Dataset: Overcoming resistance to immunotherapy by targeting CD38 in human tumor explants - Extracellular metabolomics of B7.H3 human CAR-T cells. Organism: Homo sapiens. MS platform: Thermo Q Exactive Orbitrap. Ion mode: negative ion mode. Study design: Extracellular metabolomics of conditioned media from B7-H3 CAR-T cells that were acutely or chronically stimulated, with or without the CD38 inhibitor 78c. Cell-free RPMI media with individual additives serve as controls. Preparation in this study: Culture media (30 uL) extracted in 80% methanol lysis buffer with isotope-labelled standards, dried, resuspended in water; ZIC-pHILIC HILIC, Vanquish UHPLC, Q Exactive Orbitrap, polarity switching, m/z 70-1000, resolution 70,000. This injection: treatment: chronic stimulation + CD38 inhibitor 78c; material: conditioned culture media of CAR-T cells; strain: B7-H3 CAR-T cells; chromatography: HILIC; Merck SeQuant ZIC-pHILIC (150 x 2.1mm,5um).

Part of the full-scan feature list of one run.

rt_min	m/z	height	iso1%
9.90	246.061	8.3e5	-
9.90	228.051	6.5e5	-
9.90	107.066	5.8e5	-
9.90	343.123	4.8e5	-
9.90	186.025	4.3e5	-
9.90	231.014	3.8e5	-
9.90	233.030	2.8e5	-
9.90	247.093	2.7e5	-
9.92	186.040	2.0e6	-
9.92	216.051	1.7e6	-
9.92	407.178	8.1e5	-
9.92	265.056	7.7e5	-
9.92	371.974	4.4e5	-
9.92	271.056	3.8e5	-
9.92	152.035	3.0e5	-
9.96	189.040	6.6e5	-
9.96	132.023	4.1e5	-
9.98	301.065	2.6e6	7
9.98	198.954	6.7e5	-
9.98	323.047	5.4e5	-
9.98	144.006	4.9e5	-
9.98	327.046	4.7e5	-
9.98	300.048	4.5e5	-
9.98	257.125	3.5e5	-
10.00	267.071	5.0e5	-
10.02	114.019	1.9e6	6
10.02	160.061	1.3e6	-
10.02	132.025	1.0e6	-
10.02	270.988	8.1e5	-
10.02	442.068	4.1e5	-
10.02	433.079	3.3e5	-
10.04	175.047	1.6e6	-
10.04	201.051	6.4e5	-
10.04	330.066	4.4e5	-
10.04	292.059	4.0e5	-
10.04	303.023	3.9e5	-
10.04	193.061	3.9e5	-
10.04	220.082	3.7e5	-
10.04	172.010	3.5e5	-
10.04	236.003	3.4e5	-
10.06	133.027	5.5e5	-
10.06	212.020	4.6e5	-
10.06	276.035	4.3e5	-
10.06	411.058	3.9e5	-
10.06	169.986	3.5e5	-
10.06	474.146	3.3e5	-
10.06	346.039	3.1e5	-
10.06	214.035	3.0e5	-
10.06	450.947	2.9e5	-
10.08	96.969	2.1e6	-
10.08	188.056	6.4e5	-
10.08	224.023	6.0e5	-
10.08	102.019	4.7e5	-
10.08	309.031	4.1e5	-
10.08	89.035	2.9e5	-
10.08	335.061	2.8e5	-
10.11	171.006	2.4e6	-
10.11	132.026	6.8e5	-
10.11	377.053	3.6e5	-
10.11	306.063	3.2e5	-
10.11	394.067	2.7e5	-
10.13	319.076	2.2e6	14
10.13	363.073	1.4e6	-
10.13	229.011	7.4e5	-
10.13	336.074	4.7e5	-
10.13	259.056	4.6e5	-
10.13	335.090	4.0e5	-
10.13	164.048	3.4e5	-
10.13	338.090	2.9e5	-
10.13	333.074	2.8e5	-
10.15	336.110	2.8e6	-
10.15	160.025	2.6e6	-
10.15	395.063	1.1e6	12
10.15	251.051	4.4e5	-
10.15	291.035	2.8e5	-
10.17	127.999	7.1e5	-
10.17	194.905	6.1e5	-
10.17	199.024	4.9e5	-
10.17	381.030	3.2e5	-
10.17	285.095	3.2e5	-
10.19	122.024	2.8e6	6
10.19	268.029	2.2e6	-
10.19	95.980	1.2e6	-
10.19	162.040	6.9e5	-
10.19	166.060	6.3e5	-
10.19	267.033	5.5e5	-
10.19	248.077	4.2e5	-
10.21	172.957	2.7e6	-
10.21	346.007	1.3e6	14
10.21	308.098	1.1e6	17
10.21	256.046	1.0e6	11
10.21	112.040	9.4e5	-
10.21	154.947	6.7e5	-
10.21	232.924	5.5e5	-
10.21	190.018	4.4e5	-
10.21	338.021	4.4e5	-
10.21	291.083	4.4e5	-
10.21	190.052	4.2e5	21
10.21	243.014	4.0e5	-
10.21	364.985	3.6e5	-
10.21	276.072	3.6e5	-
10.21	345.011	3.2e5	-
10.21	271.104	3.2e5	-
10.21	117.036	2.8e5	-
10.23	279.083	4.9e5	-
10.25	351.102	2.2e6	17
10.25	322.044	2.0e6	-
10.25	329.120	4.9e5	-
10.25	109.029	3.3e5	-
10.25	506.172	3.2e5	-
10.25	367.075	2.7e5	-
10.27	186.038	2.1e6	9
10.27	157.014	4.6e5	-
10.27	302.051	3.4e5	-
10.29	164.049	4.3e5	-
10.29	164.050	4.2e5	-
10.29	144.066	4.0e5	-
10.31	73.029	1.6e6	-
10.31	253.032	1.4e6	-
10.31	208.028	1.2e6	-
10.31	337.041	1.1e6	14
10.31	193.035	3.7e5	-
10.31	355.051	3.0e5	-
10.31	361.086	2.7e5	-
10.33	76.970	1.5e6	-
10.33	219.050	1.1e6	13
10.33	378.065	5.5e5	-
10.33	301.067	5.0e5	22
10.33	316.065	4.7e5	-
10.33	196.025	3.8e5	-
10.33	341.108	3.7e5	-
10.33	396.076	2.8e5	-
10.33	371.046	2.8e5	-
10.35	382.079	2.1e6	12
10.35	152.980	6.8e5	-
10.35	381.083	5.5e5	-
10.35	339.056	5.2e5	-
10.35	318.094	3.0e5	-
10.35	368.062	2.9e5	-
10.36	296.037	1.4e6	-
10.36	218.030	1.3e6	-
10.36	258.920	3.3e5	-
10.38	390.981	1.2e6	16
10.38	347.042	7.0e5	-
10.38	274.002	3.6e5	-
10.40	361.017	2.1e6	12
10.40	168.990	7.8e5	-
10.40	228.051	6.9e5	-
10.40	468.958	3.7e5	-
10.40	446.074	3.6e5	-
10.42	377.017	5.1e5	-
10.42	147.023	3.0e5	-
10.42	228.944	2.9e5	-
10.44	294.993	2.1e6	4
10.44	487.019	1.1e6	17
10.44	365.053	6.9e5	-
10.44	258.038	6.2e5	-
10.44	116.983	3.9e5	-
10.44	299.038	3.3e5	-
10.46	152.980	1.6e6	-
10.46	405.028	1.1e6	-
10.46	343.028	8.1e5	16
10.46	361.038	5.3e5	-
10.46	381.048	4.9e5	-
10.46	131.023	3.9e5	-
10.46	213.001	3.7e5	-
10.46	147.034	3.5e5	-
10.46	486.023	3.4e5	-
10.46	166.043	3.4e5	-
10.46	216.019	2.8e5	-
10.48	441.049	7.7e5	-
10.48	313.003	7.5e5	-
10.48	505.030	7.1e5	17
10.48	149.034	6.5e5	-
10.48	281.027	5.3e5	-
10.48	559.058	5.0e5	-
10.48	211.034	3.7e5	-
10.50	454.088	2.3e6	-
10.50	423.039	1.4e6	-
10.50	217.015	1.2e6	-
10.50	293.996	5.8e5	-
10.50	129.014	3.0e5	-
10.50	409.014	2.8e5	-
10.50	251.017	2.8e5	-
10.52	245.030	1.3e6	10
10.52	363.037	7.1e5	-
10.52	130.998	6.8e5	-
10.52	250.986	3.2e5	-
10.52	208.046	3.2e5	-
10.52	475.007	3.0e5	-
10.54	502.979	6.0e5	-
10.54	74.007	4.3e5	-
10.54	219.175	4.2e5	-
10.54	276.972	3.9e5	-
10.54	182.964	2.8e5	-
10.56	501.022	1.4e6	-
10.56	453.025	1.3e6	19
10.56	443.013	8.2e5	19
10.56	191.028	7.0e5	-
10.56	387.053	6.3e5	-
10.56	239.027	6.3e5	-
10.56	471.035	5.4e5	-
10.56	342.990	4.0e5	-
10.56	413.032	3.8e5	-
10.56	479.039	2.8e5	-
10.58	151.984	2.8e6	-
10.58	83.014	1.6e6	-
10.58	425.002	1.4e6	17
10.58	431.043	7.5e5	-
10.58	91.022	6.6e5	-
10.58	74.007	5.6e5	-
10.58	294.082	4.9e5	-
10.58	117.996	4.7e5	-
10.58	147.036	4.5e5	-
10.58	129.024	3.6e5	-
10.58	439.029	3.5e5	-
10.58	233.077	3.4e5	-
10.58	369.043	3.2e5	-
10.58	117.036	2.9e5	-
10.58	258.061	2.7e5	-
10.60	247.030	2.8e6	-
10.60	75.008	2.3e6	-
10.60	130.087	1.7e6	-
10.60	240.015	1.0e6	-
10.60	265.056	4.1e5	-
10.60	249.026	3.1e5	-
10.60	417.050	2.9e5	-
10.61	358.975	1.1e6	-
10.61	456.952	7.2e5	-
10.61	242.030	6.6e5	-
10.61	330.952	5.5e5	-
10.61	397.042	5.0e5	-
10.61	366.973	3.7e5	-
10.61	399.041	3.3e5	-
10.63	406.031	2.2e6	-
10.63	424.041	1.0e6	-
10.63	379.031	8.5e5	-
10.63	395.027	5.4e5	-
10.63	423.022	4.6e5	-
10.63	341.072	4.4e5	-
10.63	629.697	3.7e5	72
10.63	319.047	3.5e5	-
10.63	250.056	3.1e5	-
10.63	439.048	2.7e5	-
10.65	394.959	1.7e6	-
10.65	96.965	1.1e6	-
10.65	314.992	6.3e5	-
10.65	377.016	6.1e5	-
10.65	96.964	5.5e5	-
10.65	175.984	5.4e5	-
10.65	245.006	5.2e5	-
10.65	312.977	4.8e5	-
10.65	434.969	4.5e5	-
10.65	200.943	3.2e5	-
10.65	124.007	2.8e5	-
10.67	296.982	1.8e6	-
10.67	118.951	8.7e5	-
10.67	304.991	5.1e5	-
10.67	295.985	4.5e5	-
10.67	410.918	3.4e5	-
10.67	210.007	2.8e5	-
10.67	345.007	2.7e5	-
10.69	234.913	8.4e5	-
10.69	326.988	4.9e5	-
10.69	280.909	4.4e5	-
10.69	96.960	4.3e5	-
10.69	436.827	4.0e5	-
10.71	198.917	1.8e6	-
10.71	316.868	1.6e6	-
10.71	510.859	1.4e6	-
10.71	229.011	1.4e6	-
10.71	330.879	8.3e5	-
10.71	538.818	7.0e5	-
10.71	88.988	6.1e5	-
10.71	300.908	5.9e5	-
10.71	256.909	5.6e5	-
10.71	139.980	4.0e5	-
10.71	526.831	4.0e5	-
10.71	260.088	3.9e5	-
10.71	336.875	3.7e5	-
10.71	316.909	3.5e5	-
10.73	394.846	1.2e6	-
10.73	412.869	8.2e5	-
10.73	202.932	6.3e5	-
10.73	360.876	5.6e5	-
10.73	554.778	4.4e5	-
10.73	122.966	3.7e5	-
10.73	495.866	3.5e5	-
10.73	880.787	3.4e5	-
10.73	131.994	2.8e5	-
10.73	706.815	2.7e5	-
10.75	488.876	2.8e6	-
10.75	586.854	1.8e6	-
10.75	684.833	1.2e6	-
10.75	496.862	1.1e6	-
10.75	134.943	9.2e5	-
10.75	652.756	7.8e5	-
10.75	539.055	7.8e5	-
10.75	255.912	7.2e5	-
10.75	732.723	6.3e5	-
10.75	232.902	5.8e5	-
10.75	298.857	4.5e5	-
10.75	80.963	4.1e5	-
10.75	392.904	3.8e5	-
10.75	296.894	3.6e5	-
10.75	227.114	3.0e5	-
10.77	132.946	2.4e6	-
10.77	140.976	1.2e6	-
10.77	397.889	1.1e6	-
10.77	103.003	9.8e5	-
10.77	96.944	8.6e5	-
10.77	194.958	8.4e5	-
10.77	96.995	8.3e5	-
10.77	474.812	7.9e5	-
10.77	175.946	6.8e5	-
10.77	782.810	6.6e5	-
10.77	428.856	6.6e5	-
10.77	156.936	5.4e5	-
10.77	634.746	4.9e5	-
10.77	432.856	4.8e5	-
10.77	308.057	4.0e5	-
10.77	296.869	4.0e5	-
10.77	237.902	3.8e5	-
10.77	176.872	3.3e5	-
10.77	352.889	3.1e5	-
10.79	343.102	2.8e6	11
10.79	610.801	2.5e6	10
10.79	172.025	1.7e6	-
10.79	314.879	1.7e6	-
10.79	129.038	1.1e6	-
10.79	86.024	1.0e6	-
10.79	441.079	8.5e5	-
10.79	181.071	4.1e5	-
10.79	114.019	3.9e5	-
10.79	256.917	3.6e5	-
10.79	401.069	3.0e5	-
10.81	96.973	2.0e6	-
10.81	311.037	1.7e6	-
10.81	356.999	1.1e6	-
10.81	131.046	1.0e6	-
10.81	337.088	8.6e5	-
10.81	534.803	7.4e5	-
10.81	228.027	5.3e5	-
10.81	608.835	4.7e5	-
10.81	618.787	4.4e5	-
10.81	416.850	4.3e5	-
10.81	276.885	3.2e5	-
10.81	205.035	3.0e5	-
10.81	136.949	3.0e5	-
10.81	117.036	2.9e5	-
10.81	313.033	2.8e5	-
10.83	333.059	1.3e6	-
10.83	136.962	5.2e5	-
10.83	142.014	4.8e5	-
10.83	371.025	4.5e5	-
10.83	226.035	3.1e5	-
10.85	132.030	9.3e5	-
10.85	291.083	7.4e5	-
10.85	113.035	6.5e5	-
10.85	274.980	6.0e5	-
10.85	236.041	5.6e5	-
10.87	126.019	2.8e5	-
10.88	333.026	2.4e6	14
10.88	377.016	1.9e6	15
10.88	318.014	1.1e6	-
10.88	179.047	7.2e5	-
10.88	221.060	6.1e5	-
10.88	281.970	5.7e5	-
10.88	106.022	4.6e5	-
10.88	380.943	3.8e5	-
10.90	238.976	1.5e6	-
10.90	395.027	1.5e6	15
10.90	349.021	1.4e6	11
10.90	274.024	1.3e6	-
10.90	96.973	7.4e5	-
10.90	170.045	4.1e5	-
10.90	247.026	4.1e5	-
10.90	189.004	3.7e5	-
10.92	282.966	2.3e6	-
10.92	351.037	2.0e6	15
10.92	363.068	1.8e6	10
10.92	461.043	1.3e6	18
10.92	299.014	9.8e5	-
10.92	285.018	8.8e5	-
10.92	363.001	8.6e5	-
10.92	215.032	8.5e5	-
10.92	429.024	8.2e5	-
10.92	137.940	6.1e5	-
10.92	206.030	5.3e5	-
10.92	532.840	5.3e5	-
10.92	332.030	5.2e5	-
10.92	350.041	5.2e5	-
10.92	458.852	4.9e5	-
10.92	376.020	4.6e5	-
10.92	394.031	4.3e5	-
10.92	305.032	4.1e5	-
10.92	237.980	3.8e5	-
10.92	434.864	3.7e5	-
10.92	348.025	3.6e5	-
10.92	217.029	3.4e5	-
